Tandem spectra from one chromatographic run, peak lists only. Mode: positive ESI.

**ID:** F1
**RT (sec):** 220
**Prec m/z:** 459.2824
m/z	norm. int. %
201.126	100
86.102	72
187.111	57
215.106	35
229.121	29
200.142	23
183.116	20
143.122	19
120.086	18
136.079	17
$$$$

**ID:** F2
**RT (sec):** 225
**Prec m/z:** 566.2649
m/z	norm. int. %
130.069	100
159.095	81
235.121	37
233.153	31
331.152	31
234.138	26
110.075	23
212.106	21
132.106	17
86.100	14
$$$$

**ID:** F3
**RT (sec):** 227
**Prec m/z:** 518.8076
m/z	norm. int. %
120.085	100
211.147	46
86.101	44
140.075	40
147.116	35
116.074	30
130.089	26
263.143	25
229.158	25
260.199	24
$$$$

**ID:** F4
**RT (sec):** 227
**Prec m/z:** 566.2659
m/z	norm. int. %
159.095	100
130.069	84
331.152	28
235.120	28
233.152	26
110.076	24
86.102	20
120.084	20
272.180	19
234.138	19
$$$$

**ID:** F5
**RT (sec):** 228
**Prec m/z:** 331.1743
m/z	norm. int. %
331.175	100
259.154	98
86.101	15
260.157	10
110.075	8
273.172	7
235.122	5
107.089	5
120.085	5
269.193	5
$$$$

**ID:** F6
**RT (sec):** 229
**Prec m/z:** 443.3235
m/z	norm. int. %
86.101	100
136.079	74
185.168	55
120.085	54
173.132	44
199.182	30
213.162	30
159.095	29
72.085	18
229.159	17
$$$$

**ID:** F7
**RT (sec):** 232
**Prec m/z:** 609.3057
m/z	norm. int. %
461.281	100
461.783	58
412.754	21
189.109	17
462.284	15
215.142	14
116.075	14
120.085	14
70.071	12
263.139	12
$$$$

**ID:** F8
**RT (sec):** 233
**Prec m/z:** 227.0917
m/z	norm. int. %
137.063	100
107.053	93
179.005	46
197.013	46
211.078	25
215.025	24
187.076	22
160.994	22
174.989	18
122.039	17
$$$$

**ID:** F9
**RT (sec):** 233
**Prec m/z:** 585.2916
m/z	norm. int. %
166.053	100
585.292	42
295.167	22
138.058	12
120.085	11
167.056	10
541.265	9
122.064	7
116.075	5
296.170	5
$$$$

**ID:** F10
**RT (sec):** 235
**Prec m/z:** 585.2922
m/z	norm. int. %
166.053	100
585.292	46
295.167	21
138.058	12
120.084	10
167.057	10
541.264	9
122.064	8
126.059	6
251.142	6
$$$$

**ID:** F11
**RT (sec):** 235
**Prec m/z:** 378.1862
m/z	norm. int. %
159.095	100
110.076	77
170.062	60
120.084	59
132.084	55
137.064	53
303.178	40
242.095	33
130.070	30
304.183	27
$$$$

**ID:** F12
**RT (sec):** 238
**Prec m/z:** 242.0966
m/z	norm. int. %
137.063	100
197.016	38
179.005	37
160.995	26
122.041	19
215.026	18
229.089	10
94.046	7
211.080	7
198.020	6
$$$$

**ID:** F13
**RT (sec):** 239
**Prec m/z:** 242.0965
m/z	norm. int. %
137.064	100
179.005	52
197.015	47
160.995	44
215.025	24
122.039	15
229.089	14
211.077	9
94.046	9
119.089	8
$$$$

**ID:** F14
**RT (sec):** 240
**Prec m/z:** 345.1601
m/z	norm. int. %
273.170	100
274.172	10
116.076	4
190.042	4
172.030	4
264.131	3
120.086	3
207.100	3
86.101	3
228.050	2
$$$$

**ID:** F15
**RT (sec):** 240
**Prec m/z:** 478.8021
m/z	norm. int. %
120.085	100
187.148	78
185.168	61
110.075	54
86.101	49
223.157	37
213.162	34
136.080	33
251.152	32
173.133	24
$$$$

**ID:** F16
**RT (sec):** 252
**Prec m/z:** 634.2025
m/z	norm. int. %
536.235	100
537.239	33
534.220	12
538.235	10
554.244	9
535.223	3
520.270	3
555.244	3
522.246	3
552.227	3
$$$$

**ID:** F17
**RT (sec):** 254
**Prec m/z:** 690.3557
m/z	norm. int. %
199.183	100
227.178	76
86.102	37
536.235	29
120.085	27
227.105	18
200.186	17
425.693	15
110.075	15
404.192	14
$$$$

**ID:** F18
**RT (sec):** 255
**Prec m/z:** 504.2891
m/z	norm. int. %
213.162	100
241.157	29
169.137	26
120.085	25
263.141	22
116.075	21
214.165	13
197.130	7
86.101	7
112.117	6
$$$$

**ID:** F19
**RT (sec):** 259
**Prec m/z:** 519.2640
m/z	norm. int. %
136.079	100
110.075	32
126.026	27
120.084	25
337.255	22
209.142	18
249.160	18
462.270	15
229.157	14
386.186	13
$$$$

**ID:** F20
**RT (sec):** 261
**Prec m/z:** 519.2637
m/z	norm. int. %
136.080	100
120.086	49
337.255	36
126.025	33
110.076	26
249.163	22
338.258	18
116.074	18
233.168	18
517.305	18
$$$$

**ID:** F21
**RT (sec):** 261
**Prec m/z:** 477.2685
m/z	norm. int. %
477.268	100
405.247	79
406.250	18
351.186	13
369.199	8
187.148	6
333.180	5
247.089	5
370.202	5
433.159	4
$$$$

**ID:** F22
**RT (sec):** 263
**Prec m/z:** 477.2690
m/z	norm. int. %
477.271	100
405.248	78
406.252	19
369.195	16
351.190	14
110.074	12
120.084	11
187.147	9
433.160	9
116.075	7
$$$$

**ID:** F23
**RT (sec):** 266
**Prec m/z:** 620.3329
m/z	norm. int. %
206.120	100
454.271	72
277.193	66
472.281	64
455.267	29
520.272	26
620.335	23
473.285	21
484.249	20
502.261	19
$$$$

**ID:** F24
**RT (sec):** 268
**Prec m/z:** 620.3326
m/z	norm. int. %
250.111	100
363.193	57
373.177	52
520.270	50
466.234	43
454.271	42
502.259	40
484.250	39
148.007	39
206.120	38
$$$$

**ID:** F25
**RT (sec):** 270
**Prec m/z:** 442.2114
m/z	norm. int. %
177.058	100
137.064	75
323.094	52
250.147	33
145.032	26
267.177	17
439.189	13
324.097	11
256.063	10
422.165	9
$$$$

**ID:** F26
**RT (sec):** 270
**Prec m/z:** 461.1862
m/z	norm. int. %
461.186	100
130.055	28
373.146	24
120.086	18
148.064	17
137.065	16
84.050	15
136.066	15
364.136	15
384.153	13
$$$$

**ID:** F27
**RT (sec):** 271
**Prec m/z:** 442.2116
m/z	norm. int. %
177.058	100
137.064	67
375.234	34
145.032	33
250.149	29
323.093	28
201.057	16
439.185	15
178.062	13
267.173	13
$$$$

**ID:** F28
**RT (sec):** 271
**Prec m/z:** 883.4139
m/z	norm. int. %
617.252	100
323.094	60
439.189	58
618.254	45
315.137	22
422.161	20
440.192	16
324.095	13
589.257	13
493.198	12
$$$$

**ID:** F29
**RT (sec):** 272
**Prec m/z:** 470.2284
m/z	norm. int. %
345.146	100
346.152	24
468.306	21
351.188	15
369.196	8
247.088	8
467.224	7
156.081	7
110.076	6
137.063	6
$$$$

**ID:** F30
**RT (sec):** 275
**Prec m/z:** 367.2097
m/z	norm. int. %
367.209	100
131.053	14
120.084	11
351.176	10
110.073	7
119.087	7
159.120	7
137.065	6
263.082	6
174.094	5
$$$$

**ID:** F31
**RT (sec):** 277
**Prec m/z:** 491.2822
m/z	norm. int. %
491.284	100
419.262	61
420.266	17
367.130	16
351.185	11
368.137	10
369.198	9
120.084	8
233.167	8
261.160	7
$$$$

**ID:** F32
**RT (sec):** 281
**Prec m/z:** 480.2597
m/z	norm. int. %
480.258	100
367.177	41
359.163	19
348.216	17
368.178	13
156.081	12
110.076	12
187.148	10
358.153	9
184.076	8
$$$$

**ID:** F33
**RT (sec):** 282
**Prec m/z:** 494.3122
m/z	norm. int. %
312.197	100
287.166	53
330.209	48
258.187	36
245.156	36
313.185	36
491.285	24
304.191	24
186.152	23
349.170	21
$$$$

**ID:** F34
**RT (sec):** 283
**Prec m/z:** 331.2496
m/z	norm. int. %
315.050	100
316.056	32
270.054	32
287.056	11
286.048	10
93.075	8
109.104	8
271.059	7
110.077	6
95.088	6
$$$$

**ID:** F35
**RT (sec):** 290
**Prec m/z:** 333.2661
m/z	norm. int. %
279.234	100
95.090	84
109.105	70
81.075	61
121.106	59
135.121	53
93.075	48
261.223	47
228.050	46
107.090	43
$$$$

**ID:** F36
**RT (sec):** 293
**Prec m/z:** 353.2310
m/z	norm. int. %
353.231	100
121.033	10
351.219	9
105.074	9
247.086	8
121.107	8
107.090	8
159.122	8
157.107	8
119.089	7
$$$$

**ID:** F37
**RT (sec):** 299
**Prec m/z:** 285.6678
m/z	norm. int. %
224.128	100
215.123	76
206.117	51
233.133	36
159.121	22
197.111	17
145.105	16
271.123	14
81.075	14
269.107	14
$$$$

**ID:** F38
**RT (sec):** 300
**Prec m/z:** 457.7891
m/z	norm. int. %
389.253	100
455.265	26
351.183	26
363.217	23
247.086	17
371.211	17
353.199	15
390.254	12
229.076	12
149.101	11
$$$$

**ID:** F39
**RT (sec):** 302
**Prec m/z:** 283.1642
m/z	norm. int. %
224.128	100
215.122	71
206.117	46
233.134	31
187.108	23
200.119	23
197.112	18
196.111	17
105.075	16
107.090	15
$$$$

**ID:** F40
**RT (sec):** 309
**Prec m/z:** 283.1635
m/z	norm. int. %
224.127	100
215.123	82
206.117	40
233.132	31
159.120	20
95.090	17
200.116	16
196.098	16
197.109	15
269.110	14
$$$$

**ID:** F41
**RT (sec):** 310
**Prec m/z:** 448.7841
m/z	norm. int. %
447.243	100
429.233	43
124.080	42
140.111	32
355.265	27
253.194	25
446.277	21
159.120	21
430.236	16
356.271	15
$$$$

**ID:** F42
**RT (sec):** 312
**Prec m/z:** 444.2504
m/z	norm. int. %
138.095	100
251.179	39
444.250	21
140.112	18
207.152	15
122.064	11
124.080	9
139.099	8
279.174	8
130.053	8
$$$$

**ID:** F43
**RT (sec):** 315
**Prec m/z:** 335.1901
m/z	norm. int. %
335.191	100
317.180	27
110.981	8
128.989	8
318.181	7
333.173	6
333.203	4
123.047	4
245.087	4
207.076	4
$$$$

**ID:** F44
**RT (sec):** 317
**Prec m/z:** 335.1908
m/z	norm. int. %
335.192	100
317.181	35
128.991	6
110.075	6
110.979	6
213.094	5
190.051	5
123.047	5
149.063	5
179.022	4
$$$$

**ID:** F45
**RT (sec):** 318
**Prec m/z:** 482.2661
m/z	norm. int. %
335.191	100
353.201	69
317.181	27
336.194	17
289.193	14
354.203	12
176.110	12
241.156	6
158.100	5
318.186	5
$$$$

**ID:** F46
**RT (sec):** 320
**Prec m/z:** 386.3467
m/z	norm. int. %
350.306	100
367.334	50
351.310	29
368.336	17
72.088	9
332.296	7
135.120	6
95.090	5
121.105	4
81.075	4
$$$$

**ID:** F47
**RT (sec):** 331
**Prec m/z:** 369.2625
m/z	norm. int. %
369.263	100
355.263	14
334.313	10
367.247	9
72.086	8
159.119	7
95.089	6
147.120	6
145.105	6
107.090	5
$$$$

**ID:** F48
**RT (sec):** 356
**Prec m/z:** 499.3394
m/z	norm. int. %
499.338	100
497.321	20
368.223	9
367.214	7
377.201	5
119.089	3
123.118	3
349.207	3
387.233	3
479.308	3
$$$$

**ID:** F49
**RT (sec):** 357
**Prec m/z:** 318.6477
m/z	norm. int. %
282.031	100
264.019	52
238.039	27
220.029	22
202.022	20
203.999	17
222.008	17
246.013	15
210.046	14
256.051	14
$$$$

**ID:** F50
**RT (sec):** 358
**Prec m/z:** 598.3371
m/z	norm. int. %
162.058	100
208.063	87
355.264	77
190.052	58
356.269	28
146.063	23
163.062	10
209.066	10
191.055	8
245.156	6
$$$$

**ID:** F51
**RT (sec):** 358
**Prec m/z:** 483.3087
m/z	norm. int. %
483.310	100
335.192	18
149.101	17
333.242	16
206.105	15
353.202	11
481.295	9
460.205	9
480.355	8
189.131	7
$$$$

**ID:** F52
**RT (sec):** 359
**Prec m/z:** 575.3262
m/z	norm. int. %
271.183	100
299.178	49
319.186	31
272.185	20
158.100	14
206.103	14
172.117	13
300.183	13
412.261	12
347.182	12
$$$$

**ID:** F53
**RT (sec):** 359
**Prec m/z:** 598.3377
m/z	norm. int. %
162.058	100
208.064	81
355.265	58
190.053	47
163.062	17
356.267	16
209.068	11
146.064	11
462.266	8
191.055	6
$$$$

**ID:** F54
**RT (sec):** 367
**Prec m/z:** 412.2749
m/z	norm. int. %
357.280	100
358.284	22
147.120	15
149.137	12
247.171	11
135.121	11
161.137	11
215.182	10
395.228	9
195.140	9
$$$$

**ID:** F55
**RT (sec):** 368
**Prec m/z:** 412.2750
m/z	norm. int. %
357.280	100
358.284	22
147.121	18
135.121	17
161.136	17
109.106	14
215.182	13
247.173	12
395.227	12
149.136	11
$$$$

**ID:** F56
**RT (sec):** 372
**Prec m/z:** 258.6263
m/z	norm. int. %
136.935	100
154.946	85
172.955	62
190.967	50
225.137	49
118.924	37
119.089	32
93.075	31
245.052	31
105.075	28
$$$$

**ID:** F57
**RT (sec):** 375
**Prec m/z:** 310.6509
m/z	norm. int. %
266.035	100
248.025	61
238.043	33
230.015	28
220.031	26
123.049	25
186.026	22
240.055	22
222.046	20
284.042	17
$$$$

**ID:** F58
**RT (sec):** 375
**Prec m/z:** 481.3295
m/z	norm. int. %
306.282	100
481.328	37
307.285	30
184.077	7
337.275	4
308.289	3
409.346	3
479.281	3
130.090	2
149.099	2
$$$$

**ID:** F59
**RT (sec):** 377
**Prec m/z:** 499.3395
m/z	norm. int. %
499.340	100
497.321	37
195.007	7
497.806	6
333.242	6
461.288	5
479.315	3
496.308	2
497.232	2
481.338	2
$$$$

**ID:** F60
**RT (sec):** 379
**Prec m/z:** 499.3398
m/z	norm. int. %
499.341	100
497.316	58
497.805	26
461.295	17
195.006	13
461.796	7
333.239	5
306.276	4
184.075	4
479.317	3
$$$$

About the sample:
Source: Mus musculus
Mass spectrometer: impact
Study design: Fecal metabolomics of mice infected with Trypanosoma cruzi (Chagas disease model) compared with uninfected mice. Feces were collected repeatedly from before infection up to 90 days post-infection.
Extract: 50% methanol
Latitude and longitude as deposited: 32.84 N, 117.26 W
Method: LC-MS C18 positive ESI, maXis Impact
Infection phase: post
Health: healthy
Time: day 64 post-infection
Treatment: uninfected control
Material: feces
Tags: Chagas, fecal, Trypanosoma cruzi
